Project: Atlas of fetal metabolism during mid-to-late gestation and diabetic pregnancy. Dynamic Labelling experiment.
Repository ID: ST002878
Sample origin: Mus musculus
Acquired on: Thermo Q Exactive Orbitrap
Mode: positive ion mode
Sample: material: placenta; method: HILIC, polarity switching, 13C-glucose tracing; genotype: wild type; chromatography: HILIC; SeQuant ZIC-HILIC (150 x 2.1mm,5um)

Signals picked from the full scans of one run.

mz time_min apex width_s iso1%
251.155 10.52 8.5e3 26 -
706.370 10.52 7.9e3 26 -
170.128 10.52 6.9e3 30 -
218.110 10.52 6.1e3 144 -
212.105 10.57 8.7e4 43 -
177.102 10.57 7.4e4 30 -
218.149 10.57 6.8e4 17 -
205.129 10.57 6.6e4 17 -
249.071 10.57 6.1e4 14 -
278.572 10.57 5.5e4 14 -
657.121 10.57 5.3e4 23 26
502.001 10.57 4.1e4 14 -
194.117 10.57 3.6e4 151 -
404.249 10.57 2.8e4 14 -
193.133 10.57 2.7e4 344 -
170.117 10.57 2.1e4 361 -
112.116 10.57 2.1e4 23 -
220.132 10.57 1.8e4 321 -
410.568 10.57 1.6e4 13 -
637.114 10.57 1.2e4 14 -
117.070 10.57 8.3e3 97 -
143.081 10.57 8.2e3 187 -
294.206 10.57 8.0e3 351 -
420.318 10.57 7.1e3 239 -
118.089 10.57 7.0e3 40 -
127.050 10.57 5.5e3 111 -
135.080 10.57 5.2e3 104 -
95.061 10.63 8.7e4 215 -
175.144 10.63 6.8e4 17 -
506.957 10.63 4.6e4 17 -
190.157 10.63 3.3e4 16 -
388.189 10.63 2.3e4 23 -
679.103 10.63 2.0e4 20 -
144.138 10.63 2.0e4 20 -
578.119 10.63 1.7e4 13 -
528.938 10.63 1.6e4 13 -
136.076 10.63 8.4e3 151 -
147.080 10.63 8.3e3 328 -
88.040 10.63 5.6e3 70 -
338.030 10.69 2.4e4 16 -
388.108 10.69 1.3e4 13 -
280.934 10.69 8.5e3 63 -
144.993 10.69 7.2e3 73 -
96.089 10.69 6.0e3 233 -
110.097 10.69 5.4e3 36 -
214.647 10.74 6.4e4 16 21
219.029 10.74 5.4e4 16 23
230.990 10.74 4.5e4 16 -
238.001 10.74 3.5e4 13 -
151.625 10.74 3.4e4 16 -
627.199 10.74 2.4e4 9 -
258.980 10.74 1.7e4 13 -
261.120 10.74 1.5e4 77 -
231.993 10.74 1.4e4 16 -
232.996 10.74 1.4e4 16 -
240.008 10.74 1.1e4 13 -
265.055 10.74 5.6e3 56 -
229.199 10.74 4.9e3 60 -
236.998 10.80 1.1e5 16 -
400.144 10.80 4.7e4 16 -
185.128 10.80 3.8e4 23 -
239.004 10.80 3.3e4 16 -
664.135 10.80 2.4e4 13 -
562.197 10.80 2.2e4 13 -
295.059 10.80 1.9e4 13 -
402.226 10.80 1.8e4 20 -
252.971 10.80 1.3e4 13 -
221.149 10.80 1.2e4 20 -
210.061 10.80 1.2e4 13 -
147.029 10.80 1.2e4 13 -
642.153 10.80 1.2e4 13 -
146.117 10.80 1.1e4 220 -
238.091 10.80 5.9e3 13 -
369.249 10.85 3.5e4 23 -
207.134 10.85 1.3e4 20 -
116.075 10.85 9.0e3 17 -
97.076 10.85 6.7e3 17 -
266.159 10.85 6.0e3 20 -
124.112 10.85 5.2e3 57 -
628.065 10.90 9.7e4 17 33
612.103 10.90 5.7e4 17 -
483.990 10.90 5.7e4 17 -
609.093 10.90 5.4e4 17 35
650.046 10.90 4.2e4 17 27
404.174 10.90 3.8e4 23 20
466.012 10.90 3.4e4 30 -
634.085 10.90 3.1e4 17 -
631.075 10.90 2.8e4 17 39
70.066 10.90 2.5e4 20 -
344.184 10.90 2.4e4 20 -
505.973 10.90 1.7e4 17 -
155.079 10.90 1.6e4 17 -
112.108 10.90 1.4e4 23 -
122.081 10.90 1.3e4 154 -
653.057 10.90 1.2e4 13 -
177.061 10.90 1.2e4 17 -
134.094 10.90 8.2e3 17 -
527.954 10.90 6.8e3 13 -
163.075 10.90 5.8e3 63 -
179.128 10.96 1.0e5 20 18
163.107 10.96 2.6e4 23 -
152.056 10.96 2.4e4 23 -
194.078 10.96 1.1e4 23 -
198.123 10.96 7.9e3 77 -
127.039 10.96 5.1e3 30 -
103.956 10.96 3.6e3 30 -
322.992 11.02 8.1e4 20 24
102.092 11.02 7.1e4 27 -
362.984 11.02 3.8e4 20 26
326.002 11.02 3.2e4 20 32
329.012 11.02 3.1e4 17 -
341.003 11.02 2.5e4 17 -
384.966 11.02 1.4e4 20 -
202.647 11.02 1.4e4 20 -
365.994 11.02 1.3e4 23 -
387.976 11.02 5.5e3 14 -
347.022 11.02 5.2e3 14 -
72.081 11.07 1.6e4 63 -
369.004 11.07 1.2e4 20 -
440.961 11.07 6.4e3 14 -
406.948 11.07 5.9e3 14 -
125.060 11.07 4.3e3 63 -
114.066 11.13 6.5e4 17 -
300.927 11.13 6.6e3 67 -
232.165 11.13 4.9e3 17 -
126.103 11.13 4.0e3 44 -
328.074 11.19 6.0e4 17 -
306.092 11.19 2.8e4 13 -
161.123 11.19 1.9e4 17 -
263.087 11.19 1.8e4 13 -
344.048 11.19 1.0e4 13 -
213.639 11.19 1.0e4 17 -
100.112 11.19 7.6e3 67 -
118.082 11.19 6.6e3 57 -
133.101 11.19 4.8e3 40 -
172.169 11.19 4.1e3 34 -
105.070 11.19 4.1e3 44 -
372.215 11.24 1.1e5 17 16
183.110 11.24 7.0e4 17 -
204.123 11.24 6.4e4 13 -
84.081 11.24 5.7e4 20 -
98.097 11.24 5.0e4 20 -
116.107 11.24 3.7e4 20 -
205.092 11.24 3.2e4 17 -
162.125 11.24 3.1e4 17 -
143.118 11.24 2.7e4 17 -
243.157 11.24 1.1e4 13 -
206.129 11.24 1.0e4 17 -
188.139 11.24 9.2e3 13 -
295.972 11.24 5.3e3 40 -
245.084 11.24 5.2e3 13 -
140.107 11.24 4.6e3 44 -
177.127 11.24 4.5e3 24 -
115.123 11.24 4.3e3 13 -
371.603 11.29 4.0e4 13 39
742.200 11.29 3.7e4 13 34
306.075 11.29 3.1e4 13 -
220.925 11.29 2.3e4 74 -
764.181 11.29 1.3e4 13 -
328.057 11.29 1.2e4 13 -
137.065 11.29 1.1e4 13 -
124.937 11.29 7.8e3 63 -
380.893 11.29 6.5e3 76 -
137.046 11.29 5.2e3 30 -
93.070 11.29 4.8e3 63 -
293.933 11.29 4.5e3 37 -
151.050 11.29 4.4e3 50 -
215.076 11.29 3.8e3 47 -
158.096 11.29 3.2e3 23 -
168.138 11.29 2.9e3 20 -
142.948 11.35 4.8e4 74 -
556.100 11.35 2.3e4 14 -
617.105 11.35 1.8e4 23 28
218.149 11.35 1.7e4 34 -
185.990 11.35 8.8e3 126 -
277.157 11.35 8.6e3 27 -
578.081 11.35 8.3e3 14 -
639.087 11.35 7.7e3 17 -
120.966 11.35 6.9e3 67 -
358.911 11.35 4.8e3 27 -
255.097 11.41 3.4e4 27 -
164.930 11.41 3.4e4 60 -
137.065 11.41 1.5e4 14 -
138.068 11.41 1.2e4 14 -
391.960 11.41 1.1e4 67 -
124.059 11.41 8.0e3 27 -
246.921 11.41 7.8e3 60 -
278.902 11.41 7.6e3 47 -
324.898 11.41 5.4e3 50 -
266.966 11.41 3.2e3 30 -
128.953 11.47 1.0e5 57 -
256.176 11.47 7.3e4 17 -
255.173 11.47 5.5e4 17 -
234.133 11.47 4.0e4 20 -
234.153 11.47 3.7e4 17 -
215.139 11.47 3.4e4 17 21
235.156 11.47 2.7e4 17 -
198.112 11.47 2.2e4 24 -
240.153 11.47 2.0e4 17 -
236.159 11.47 1.9e4 20 -
